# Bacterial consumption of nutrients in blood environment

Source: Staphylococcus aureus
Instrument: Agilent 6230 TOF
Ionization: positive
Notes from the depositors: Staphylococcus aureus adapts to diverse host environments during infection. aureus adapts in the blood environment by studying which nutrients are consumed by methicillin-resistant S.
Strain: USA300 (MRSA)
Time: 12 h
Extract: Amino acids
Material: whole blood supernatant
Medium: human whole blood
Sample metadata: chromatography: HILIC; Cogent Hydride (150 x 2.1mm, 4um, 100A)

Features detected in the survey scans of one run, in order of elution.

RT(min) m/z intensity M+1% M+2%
4.03 141.090 9.8e3 - -
4.03 539.370 9.1e3 - -
4.03 925.398 8.7e3 - -
4.03 452.380 7.9e3 - -
4.03 483.407 7.8e3 - -
4.03 280.189 6.8e3 - -
4.05 239.228 3.3e4 15 -
4.05 136.125 1.0e4 - -
4.06 830.567 2.8e4 49 -
4.06 369.245 1.1e4 - -
4.06 369.295 9.3e3 - -
4.06 423.234 8.2e3 - -
4.06 441.256 8.0e3 - -
4.06 450.338 7.9e3 - -
4.08 573.158 1.8e4 - -
4.08 295.289 1.1e4 - -
4.08 468.391 1.0e4 - -
4.08 714.093 1.0e4 - -
4.08 665.436 7.4e3 - -
4.08 541.313 6.9e3 - -
4.10 185.160 1.5e4 - -
4.10 341.263 1.0e4 - -
4.10 125.068 8.3e3 - -
4.10 616.128 6.8e3 - -
4.10 484.154 6.6e3 - -
4.11 147.073 2.4e4 - -
4.11 638.658 7.1e3 - -
4.11 386.181 6.9e3 - -
4.13 490.231 9.9e3 - -
4.13 542.225 7.9e3 - -
4.15 147.104 2.7e4 - -
4.15 540.215 1.3e4 - -
4.15 924.509 1.0e4 67 -
4.15 903.533 7.7e3 - -
4.15 226.168 6.4e3 - -
4.16 541.242 1.2e4 - -
4.16 96.044 1.1e4 - -
4.16 352.188 8.6e3 - -
4.16 452.392 8.3e3 - -
4.16 527.239 6.9e3 - -
4.18 181.106 2.3e4 - -
4.18 464.349 6.4e3 - -
4.20 427.355 1.6e4 - -
4.20 926.522 8.2e3 - -
4.20 439.151 7.8e3 - -
4.20 225.134 7.0e3 - -
4.21 78.091 3.2e4 - -
4.21 393.253 1.8e4 - -
4.21 620.406 1.8e4 48 -
4.21 458.374 1.1e4 - -
4.21 490.224 1.0e4 - -
4.21 371.277 9.2e3 - -
4.21 372.302 8.0e3 - -
4.21 293.173 7.9e3 - -
4.23 828.551 3.0e4 56 -
4.23 422.237 2.0e4 40 -
4.23 394.249 1.5e4 - -
4.23 844.531 1.2e4 - -
4.23 399.192 9.8e3 - -
4.23 441.252 8.5e3 - -
4.23 450.330 8.0e3 - -
4.23 318.224 6.9e3 - -
4.25 526.434 2.9e4 36 -
4.25 610.627 1.9e4 - -
4.25 477.332 1.2e4 - -
4.25 904.541 7.2e3 - -
4.26 147.094 2.7e4 - -
4.26 108.042 1.6e4 - -
4.26 658.511 1.0e4 - -
4.26 470.373 9.7e3 - -
4.26 260.168 7.4e3 - -
4.26 542.232 6.8e3 - -
4.26 478.307 6.7e3 - -
4.28 149.126 8.2e3 - -
4.28 330.217 6.8e3 - -
4.28 158.964 6.4e3 - -
4.30 522.208 1.6e4 - -
4.30 756.409 1.2e4 50 -
4.30 647.121 8.3e3 - -
4.30 702.535 7.8e3 - -
4.30 818.582 7.0e3 - -
4.30 882.357 6.8e3 - -
4.30 497.261 6.6e3 - -
4.30 845.534 6.3e3 - -
4.31 151.090 3.0e4 - -
4.31 846.548 1.1e4 - -
4.31 300.275 7.8e3 - -
4.31 586.278 6.7e3 - -
4.33 802.538 1.4e4 54 -
4.33 318.212 8.7e3 - -
4.33 339.208 6.7e3 - -
4.33 670.260 6.6e3 - -
4.35 520.345 1.5e4 - -
4.35 472.343 1.0e4 - -
4.35 636.425 7.9e3 - -
4.35 381.209 6.6e3 - -
4.35 836.592 6.4e3 - -
4.35 835.601 6.3e3 - -
4.36 594.135 3.4e4 29 -
4.36 206.099 2.7e4 - -
4.36 766.569 2.3e4 - -
4.36 245.102 2.0e4 - -
4.36 271.101 1.4e4 - -
4.36 754.538 1.3e4 57 -
4.36 308.111 1.2e4 - -
4.36 283.057 1.0e4 - -
4.36 525.287 9.1e3 - -
4.36 616.124 7.0e3 - -
4.38 673.307 2.4e4 - -
4.38 168.122 1.7e4 - -
4.38 428.374 1.2e4 - -
4.38 569.324 7.9e3 - -
4.38 1048.636 7.1e3 - -
4.38 1024.635 6.5e3 - -
4.40 820.531 3.5e4 50 -
4.40 263.154 1.1e4 - -
4.41 564.358 8.9e3 - -
4.41 356.287 7.3e3 - -
4.43 674.311 1.0e4 - -
4.43 450.327 8.2e3 - -
4.43 1008.494 7.2e3 - -
4.43 372.298 7.2e3 - -
4.43 864.535 6.7e3 - -
4.45 902.527 1.4e4 - -
4.46 794.599 2.9e4 54 -
4.46 822.544 1.9e4 - -
4.46 767.571 1.2e4 - -
4.46 816.600 1.1e4 - -
4.46 841.611 1.0e4 69 -
4.46 190.056 9.7e3 - -
4.46 539.376 7.3e3 - -
4.46 131.962 7.3e3 - -
4.46 862.525 7.0e3 - -
4.48 800.433 8.7e3 - -
4.48 371.275 8.6e3 - -
4.50 778.539 1.3e4 - -
4.50 779.533 9.8e3 - -
4.50 660.329 6.7e3 - -
4.51 147.072 2.4e4 - -
4.51 393.251 2.0e4 - -
4.51 175.058 1.3e4 - -
4.51 210.117 8.9e3 - -
4.51 103.087 7.3e3 - -
4.53 147.103 2.5e4 - -
4.53 730.539 1.6e4 48 -
4.53 470.369 9.9e3 - -
4.53 823.548 9.1e3 - -
4.53 491.294 7.1e3 - -
4.53 882.362 6.9e3 - -
4.53 360.222 6.6e3 - -
4.56 473.107 3.1e4 - -
4.56 272.260 2.1e4 - -
4.56 146.981 2.0e4 - -
4.56 878.526 1.7e4 60 -
4.56 314.223 9.9e3 - -
4.56 752.519 8.4e3 - -
4.56 407.338 7.6e3 - -
4.56 72.081 6.6e3 - -
4.56 227.174 6.5e3 - -
4.56 222.120 6.4e3 - -
4.58 98.996 1.1e4 - -
4.58 293.173 8.4e3 - -
4.58 565.361 7.2e3 - -
4.58 582.414 6.6e3 - -
4.58 209.105 6.4e3 - -
4.60 732.554 1.4e4 - -
4.60 838.516 1.1e4 - -
4.60 250.180 1.0e4 - -
4.60 900.511 9.8e3 56 -
4.60 300.278 8.1e3 - -
4.60 422.309 7.7e3 - -
4.60 865.536 6.9e3 - -
4.60 839.493 6.8e3 - -
4.60 465.254 6.4e3 - -
4.60 745.348 6.3e3 - -
4.61 82.034 3.4e4 - -
4.61 817.616 1.8e4 57 -
4.61 679.309 1.1e4 - -
4.61 125.065 8.9e3 - -
4.61 192.084 6.8e3 - -
4.63 132.002 1.3e4 - -
4.63 488.352 6.6e3 - -
4.63 279.161 6.5e3 - -
4.63 670.210 6.4e3 - -
4.65 169.093 1.0e4 - -
4.65 336.197 7.5e3 - -
4.65 452.393 7.0e3 - -
4.65 840.517 6.7e3 - -
4.65 418.048 6.4e3 - -
4.66 268.110 1.9e4 - -
4.66 175.057 1.3e4 - -
4.66 363.033 1.3e4 - -
4.66 881.363 1.1e4 - -
4.66 80.047 1.1e4 - -
4.66 881.278 9.4e3 - -
4.68 65.019 3.5e4 - -
4.68 341.052 3.5e4 16 -
4.68 111.065 2.2e4 - -
4.68 349.180 1.3e4 - -
4.68 80.948 8.0e3 - -
